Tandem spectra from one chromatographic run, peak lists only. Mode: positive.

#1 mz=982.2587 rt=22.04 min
355.071 (100), 341.018 (45), 285.010 (36), 281.051 (35), 359.029 (35), 299.063 (28), 223.064 (22), 225.042 (16), 267.001 (15), 149.046 (13), 429.093 (10), 207.035 (6), 866.893 (6), 675.033 (5)

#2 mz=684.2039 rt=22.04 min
341.018 (100), 359.029 (82), 355.071 (61), 221.085 (48), 149.045 (34), 225.043 (31), 429.089 (27), 285.010 (21), 400.985 (19), 239.095 (17), 281.052 (17), 299.062 (15), 267.000 (11), 207.033 (10)

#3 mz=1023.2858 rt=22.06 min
1007.091 (100), 1006.242 (87), 964.520 (80), 283.336 (58), 937.134 (57), 884.498 (45), 950.268 (42), 472.410 (42), 989.267 (40), 939.774 (38), 1007.815 (36), 580.565 (35), 877.166 (33), 966.465 (32)

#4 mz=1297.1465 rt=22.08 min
1263.214 (100), 1249.170 (25), 1262.568 (18), 1265.211 (14), 1175.203 (10), 1281.135 (7), 1264.601 (6), 1248.538 (4)

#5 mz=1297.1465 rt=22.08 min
1262.301 (100), 1248.243 (28), 1264.116 (21), 1261.666 (19), 1174.242 (13), 1280.219 (8), 1247.582 (6)

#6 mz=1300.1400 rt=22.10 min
1265.073 (100), 1251.070 (22), 1266.973 (19), 1177.096 (12), 1283.029 (6)

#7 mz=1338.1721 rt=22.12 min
1251.159 (100), 1338.169 (89), 1250.295 (88), 1330.917 (76), 1177.189 (54), 1249.196 (48), 1278.843 (37), 1303.097 (31), 1321.841 (22), 1308.310 (22), 1176.451 (20), 1082.738 (19), 1129.611 (19), 1166.853 (18)

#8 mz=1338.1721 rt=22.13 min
1249.970 (100), 1322.097 (11), 1320.048 (11), 1162.153 (11), 1176.155 (11), 1175.371 (7), 1087.364 (6), 1295.554 (6), 737.674 (6), 1179.910 (6), 1101.261 (6), 964.586 (5), 1252.896 (5), 1116.144 (5)

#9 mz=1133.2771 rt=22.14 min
1099.399 (100), 1046.116 (16), 1115.922 (16), 877.334 (11), 1033.681 (10), 1049.039 (10), 796.929 (10), 1073.875 (10), 1045.329 (9), 1116.957 (9), 1090.462 (9), 1009.377 (8), 818.870 (7), 1104.869 (7)

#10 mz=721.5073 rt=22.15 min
703.591 (100), 661.359 (85), 591.514 (49), 704.510 (30), 633.551 (23), 702.897 (21), 694.645 (21), 685.754 (20), 283.316 (20), 663.537 (18), 621.602 (17), 563.473 (16), 535.410 (15), 533.419 (14)

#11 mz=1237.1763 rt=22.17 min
1203.291 (100), 1189.188 (69), 1202.607 (29), 1205.182 (24), 1101.155 (20), 1221.238 (19), 1115.228 (13), 1188.501 (10)

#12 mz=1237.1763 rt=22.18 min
1202.249 (100), 1188.199 (60), 1201.444 (21), 1204.161 (21), 1100.187 (20), 1220.207 (18), 1114.041 (14), 1187.351 (8), 1099.308 (5), 1219.424 (5), 1203.479 (4)

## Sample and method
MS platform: LTQ Velos ETD
Study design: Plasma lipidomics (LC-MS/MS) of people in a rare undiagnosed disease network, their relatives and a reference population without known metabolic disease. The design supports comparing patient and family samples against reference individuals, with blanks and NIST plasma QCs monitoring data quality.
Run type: blank
Method: LC-MS/MS lipidomics positive mode
Project: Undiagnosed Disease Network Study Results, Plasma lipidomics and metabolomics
